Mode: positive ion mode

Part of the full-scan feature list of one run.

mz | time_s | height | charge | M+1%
285.906 | 852 | 5.7e0 | - | -
186.983 | 853 | 3.0e1 | - | -
178.991 | 854 | 7.1e0 | - | -
746.534 | 854 | 6.1e0 | - | -
549.415 | 854 | 2.2e1 | - | -
284.916 | 855 | 1.9e1 | - | -
337.277 | 855 | 9.1e0 | - | -
608.604 | 855 | 9.1e0 | - | -
839.493 | 855 | 6.1e0 | - | -
733.444 | 855 | 2.7e1 | - | -
140.958 | 855 | 1.0e1 | - | -
154.967 | 856 | 8.1e0 | - | -
112.091 | 856 | 4.7e0 | - | -
110.020 | 856 | 2.0e1 | - | -
125.965 | 856 | 8.1e0 | - | -
156.990 | 857 | 1.6e1 | - | -
243.888 | 857 | 4.7e1 | - | -
241.887 | 858 | 2.1e1 | - | -
618.604 | 858 | 6.6e0 | - | -
628.477 | 858 | 5.1e0 | - | -
337.267 | 859 | 1.6e1 | - | -
729.506 | 859 | 1.0e1 | - | -
564.538 | 859 | 9.7e0 | - | -
115.967 | 860 | 2.8e1 | - | -
527.432 | 860 | 8.1e0 | - | -
295.904 | 860 | 5.1e0 | - | -
186.981 | 860 | 3.9e1 | - | -
141.985 | 860 | 3.9e1 | - | -
617.406 | 860 | 1.4e1 | - | -
185.992 | 860 | 9.1e0 | - | -
639.157 | 860 | 9.1e0 | - | -
128.951 | 860 | 8.4e0 | - | -
618.417 | 860 | 7.9e0 | - | -
656.617 | 860 | 6.1e0 | - | -
100.012 | 861 | 1.8e1 | - | -
422.380 | 861 | 1.8e1 | - | -
141.955 | 861 | 1.7e1 | - | -
117.965 | 861 | 1.5e1 | - | -
622.619 | 861 | 9.1e0 | - | -
245.880 | 862 | 2.7e1 | - | -
